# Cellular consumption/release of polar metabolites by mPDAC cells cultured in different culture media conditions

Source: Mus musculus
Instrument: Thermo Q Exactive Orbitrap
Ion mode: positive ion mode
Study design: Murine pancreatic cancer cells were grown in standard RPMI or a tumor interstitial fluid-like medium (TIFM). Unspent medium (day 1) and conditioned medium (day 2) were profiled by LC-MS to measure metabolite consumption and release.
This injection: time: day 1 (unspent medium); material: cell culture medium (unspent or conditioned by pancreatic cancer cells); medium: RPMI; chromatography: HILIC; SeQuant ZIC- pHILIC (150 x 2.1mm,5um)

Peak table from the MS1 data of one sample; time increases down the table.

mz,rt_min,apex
214.158,2.57,7.1e4
147.081,2.57,6.8e4
335.358,2.59,1.9e5
158.082,2.59,1.8e5
342.203,2.59,1.1e5
128.071,2.59,7.6e4
213.113,2.59,6.2e4
213.124,2.59,5.9e4
75.100,2.59,5.1e4
144.066,2.59,4.9e4
114.092,2.61,4.2e5
188.128,2.61,1.5e5
428.374,2.61,7.6e4
169.098,2.61,4.7e4
242.285,2.61,4.5e4
208.134,2.61,4.4e4
234.078,2.63,3.6e5
188.121,2.63,3.1e5
127.087,2.63,1.7e5
148.097,2.63,1.5e5
201.087,2.63,5.2e4
187.108,2.63,4.8e4
190.128,2.65,3.4e5
227.176,2.65,3.0e5
204.124,2.65,2.7e5
172.097,2.65,1.2e5
267.146,2.65,8.5e4
154.087,2.65,6.1e4
140.119,2.65,5.6e4
103.087,2.65,5.0e4
496.422,2.65,4.1e4
372.348,2.67,1.1e5
322.911,2.67,7.0e4
366.399,2.67,6.0e4
280.155,2.67,4.9e4
152.111,2.69,5.1e5
332.332,2.69,1.9e5
100.076,2.69,8.2e4
117.066,2.69,4.6e4
212.085,2.71,7.8e4
134.072,2.71,6.0e4
252.145,2.71,5.1e4
104.107,2.71,4.0e4
170.129,2.73,5.4e4
132.066,2.73,5.1e4
125.091,2.73,4.5e4
113.071,2.75,2.8e5
89.071,2.75,7.1e4
163.076,2.75,4.9e4
125.071,2.77,3.1e5
137.091,2.77,1.1e5
150.113,2.77,9.0e4
214.100,2.77,8.2e4
133.076,2.77,7.3e4
184.097,2.77,6.6e4
208.064,2.77,4.9e4
284.197,2.77,4.8e4
305.304,2.77,4.3e4
203.184,2.79,2.0e5
116.071,2.79,4.5e4
134.081,2.81,7.5e4
183.113,2.81,5.3e4
130.087,2.83,1.5e5
180.125,2.83,1.3e5
214.253,2.83,8.2e4
221.101,2.83,5.9e4
138.067,2.83,4.4e4
311.130,2.85,2.8e5
172.110,2.85,5.1e4
130.061,2.85,4.7e4
424.114,2.85,4.6e4
152.071,2.85,4.5e4
310.132,2.87,1.4e5
413.108,2.87,8.0e4
164.092,2.89,4.5e4
308.131,2.91,5.1e5
141.079,2.91,3.9e5
202.108,2.91,4.8e4
220.150,2.91,4.6e4
224.129,2.91,4.1e4
208.155,2.93,7.8e4
148.118,2.93,7.8e4
309.153,2.93,4.2e4
146.110,2.95,7.9e4
187.060,2.95,4.1e4
143.155,2.97,8.8e4
294.207,2.99,1.1e5
177.070,2.99,7.4e4
136.097,2.99,4.1e4
212.106,3.03,5.1e4
215.095,3.03,4.1e4
162.097,3.03,4.1e4
174.088,3.05,5.9e4
175.109,3.07,1.0e5
472.442,3.11,8.1e4
438.436,3.13,1.7e5
686.574,3.13,9.5e4
424.109,3.13,4.1e4
512.505,3.23,4.4e4
188.958,3.23,4.4e4
521.513,3.25,5.9e4
146.093,3.25,4.3e4
129.081,3.29,5.8e4
701.631,3.31,1.1e5
108.068,3.33,6.0e4
238.200,3.35,5.0e4
700.627,3.37,2.4e5
520.510,3.37,1.3e5
250.988,3.37,6.8e4
149.060,3.37,4.3e4
630.619,3.39,6.9e4
164.113,3.39,5.6e4
135.115,3.41,6.0e4
278.248,3.41,4.4e4
82.048,3.43,5.3e4
272.151,3.43,5.2e4
120.056,3.43,5.0e4
405.200,3.43,4.3e4
614.484,3.43,4.2e4
284.332,3.46,2.2e5
230.176,3.46,6.3e4
168.123,3.48,5.5e5
151.097,3.48,5.1e5
262.144,3.48,1.8e5
92.062,3.48,1.7e5
302.197,3.48,1.6e5
246.243,3.48,9.3e4
260.128,3.48,8.4e4
168.077,3.48,7.6e4
180.125,3.50,3.6e5
205.147,3.50,3.1e5
180.160,3.50,3.1e5
91.113,3.50,2.4e5
306.182,3.50,2.3e5
216.160,3.50,1.9e5
138.095,3.50,1.8e5
100.076,3.50,1.6e5
304.372,3.50,1.5e5
218.139,3.50,1.5e5
173.137,3.50,1.3e5
189.149,3.50,1.1e5
242.158,3.50,8.9e4
261.122,3.52,5.9e5
208.155,3.52,5.8e5
127.087,3.52,5.2e5
280.166,3.52,5.0e5
162.114,3.52,4.6e5
120.102,3.52,3.7e5
158.093,3.52,3.4e5
187.097,3.52,3.4e5
188.128,3.52,3.0e5
374.172,3.52,3.0e5
293.157,3.52,2.8e5
165.106,3.52,2.3e5
247.167,3.52,2.2e5
307.128,3.52,2.0e5
361.188,3.52,1.7e5
283.123,3.52,1.7e5
194.081,3.52,1.7e5
159.504,3.52,1.7e5
210.088,3.52,1.6e5
647.459,3.52,1.6e5
201.113,3.52,1.4e5
240.171,3.52,1.3e5
208.097,3.52,1.3e5
469.810,3.52,1.3e5
173.117,3.52,1.2e5
283.166,3.52,1.2e5
221.040,3.52,1.2e5
388.343,3.52,1.2e5
342.203,3.52,1.1e5
173.129,3.52,1.1e5
144.157,3.52,1.1e5
212.128,3.52,1.1e5
187.145,3.52,1.1e5
77.282,3.52,1.0e5
116.009,3.52,1.0e5
231.124,3.52,1.0e5
237.124,3.52,9.9e4
94.053,3.52,9.7e4
388.255,3.52,9.1e4
104.107,3.52,9.0e4
237.907,3.52,9.0e4
115.973,3.52,8.8e4
85.223,3.52,8.1e4
74.236,3.52,8.0e4
250.892,3.52,7.9e4
70.424,3.52,7.8e4
102.093,3.53,4.5e5
84.059,3.53,4.3e5
159.563,3.53,4.0e5
127.069,3.53,4.0e5
246.134,3.53,3.8e5
413.108,3.53,3.8e5
220.150,3.53,3.6e5
130.082,3.53,3.6e5
135.549,3.53,3.2e5
79.042,3.53,3.2e5
638.260,3.53,2.9e5
152.071,3.53,2.8e5
276.181,3.53,2.6e5
215.100,3.53,2.6e5
246.170,3.53,2.4e5
865.327,3.53,2.4e5
367.208,3.53,2.2e5
335.097,3.53,2.2e5
274.202,3.53,2.2e5
80.050,3.53,2.0e5
350.416,3.53,1.8e5
424.004,3.53,1.8e5
206.058,3.53,1.8e5
159.622,3.53,1.7e5
187.061,3.53,1.7e5
256.782,3.53,1.7e5
314.181,3.53,1.7e5
753.784,3.53,1.7e5
523.459,3.53,1.6e5
142.520,3.53,1.6e5
92.482,3.53,1.5e5
138.066,3.53,1.5e5
216.328,3.53,1.5e5
341.074,3.53,1.5e5
200.129,3.53,1.4e5
294.447,3.53,1.4e5
184.731,3.53,1.4e5
245.196,3.53,1.4e5
119.061,3.53,1.4e5
250.888,3.53,1.4e5
208.064,3.53,1.4e5
159.113,3.53,1.3e5
232.648,3.53,1.3e5
264.962,3.53,1.3e5
287.219,3.53,1.3e5
119.072,3.53,1.2e5
133.073,3.53,1.2e5
341.049,3.53,1.2e5
460.390,3.53,1.2e5
271.363,3.53,1.1e5
165.625,3.53,1.1e5
107.608,3.53,1.1e5
167.101,3.53,1.1e5
115.618,3.53,1.1e5
411.559,3.53,1.1e5
155.107,3.53,1.1e5
424.364,3.53,1.0e5
211.764,3.53,1.0e5
128.710,3.53,1.0e5
452.395,3.53,1.0e5
192.272,3.53,9.4e4
99.431,3.53,9.4e4
191.165,3.53,8.8e4
104.427,3.53,8.2e4
74.852,3.53,7.6e4
246.156,3.55,4.3e5
130.098,3.55,4.2e5
144.066,3.55,3.5e5
170.093,3.55,3.2e5
99.056,3.55,3.2e5
109.124,3.55,3.1e5
176.113,3.55,3.1e5
174.117,3.55,2.7e5
175.119,3.55,2.3e5
304.300,3.55,2.3e5
211.110,3.55,1.8e5
197.556,3.55,1.2e5
235.119,3.55,1.2e5
140.071,3.55,1.2e5
140.118,3.55,1.1e5
193.092,3.55,1.1e5
194.103,3.55,1.1e5
119.328,3.55,8.9e4
184.109,3.55,8.9e4
245.150,3.55,8.8e4
162.562,3.55,8.2e4
109.809,3.55,8.0e4
158.611,3.55,7.5e4
512.417,3.55,7.3e4
86.060,3.57,2.2e5
132.102,3.57,1.6e5
259.191,3.57,1.5e5
402.358,3.57,1.4e5
208.128,3.57,1.2e5
154.123,3.57,1.1e5
103.956,3.59,2.8e5
174.113,3.59,2.0e5
195.067,3.61,1.8e5
92.089,3.61,1.5e5
105.954,3.61,1.4e5
191.092,3.61,1.1e5
263.097,3.61,9.1e4
210.113,3.61,6.4e4
173.081,3.61,5.4e4
235.914,3.63,4.1e5
228.269,3.63,1.6e5
166.087,3.63,1.1e5
209.122,3.63,9.5e4
194.049,3.63,8.1e4
130.967,3.63,7.9e4
150.055,3.63,6.0e4
149.083,3.63,5.6e4
556.443,3.63,4.6e4
233.915,3.65,4.1e5
315.113,3.65,2.2e5
237.912,3.65,1.2e5
174.105,3.65,8.6e4
853.513,3.65,7.4e4
199.108,3.65,6.7e4
200.076,3.65,6.5e4
284.197,3.65,4.9e4
203.114,3.65,4.4e4
148.042,3.65,4.4e4
228.233,3.65,4.3e4
276.145,3.67,1.7e5
162.096,3.67,7.2e4
830.749,3.67,5.5e4
247.108,3.69,2.5e5
134.081,3.69,1.6e5
144.977,3.69,6.2e4
89.079,3.69,4.9e4
232.155,3.71,7.3e4
197.104,3.71,5.7e4
234.919,3.71,4.8e4
220.064,3.74,1.9e5
399.028,3.76,7.8e4
353.267,3.76,6.2e4
104.074,3.76,5.2e4
146.102,3.80,1.8e5
170.118,3.80,1.3e5
151.053,3.80,8.8e4
147.094,3.80,6.0e4
148.043,3.82,2.8e5
147.077,3.82,1.9e5
270.155,3.82,1.1e5
253.129,3.82,6.4e4
342.172,3.84,5.0e4
188.092,3.86,5.5e4
282.192,3.90,1.4e5
252.110,3.90,1.3e5
207.107,3.90,1.3e5
140.048,3.90,5.4e4
224.134,3.90,4.4e4
187.112,3.92,7.6e4
136.062,3.92,4.8e4
133.107,3.94,9.3e4
176.038,3.94,4.6e4
138.067,3.94,4.1e4
180.124,3.96,1.2e5
159.086,3.96,8.5e4
701.630,3.98,7.1e4
302.148,4.00,1.3e5
424.078,4.00,6.2e4
226.075,4.00,5.3e4
868.505,4.00,4.3e4
136.043,4.02,2.3e5
159.565,4.02,9.3e4
174.149,4.02,6.3e4
337.140,4.02,5.1e4
141.103,4.02,4.4e4
852.510,4.04,1.9e5
135.064,4.04,1.8e5
281.114,4.04,1.6e5
244.168,4.04,1.5e5
245.068,4.04,1.0e5
233.093,4.04,8.0e4
381.298,4.04,7.4e4
325.228,4.04,5.4e4
256.228,4.04,4.8e4
170.071,4.06,3.9e5
170.109,4.06,1.8e5
170.057,4.06,1.7e5
170.050,4.06,1.5e5
159.562,4.06,1.3e5
170.068,4.06,1.3e5
247.075,4.06,1.2e5
147.086,4.06,8.8e4
523.462,4.06,6.8e4
294.448,4.06,5.4e4
301.948,4.06,4.9e4
172.110,4.06,4.7e4
120.056,4.06,4.6e4
128.710,4.06,4.3e4
292.015,4.06,4.1e4
273.059,4.08,3.7e5
124.076,4.08,2.3e5
194.103,4.08,9.1e4
540.448,4.08,8.3e4
138.055,4.08,7.6e4
159.504,4.08,7.3e4
865.310,4.08,6.5e4
98.838,4.08,6.1e4
384.583,4.08,6.1e4
386.327,4.08,5.9e4
157.170,4.08,5.8e4
753.785,4.08,5.7e4
173.093,4.08,5.2e4
184.732,4.08,4.8e4
168.776,4.08,4.7e4
232.649,4.08,4.7e4
144.157,4.08,4.4e4
280.155,4.08,4.4e4
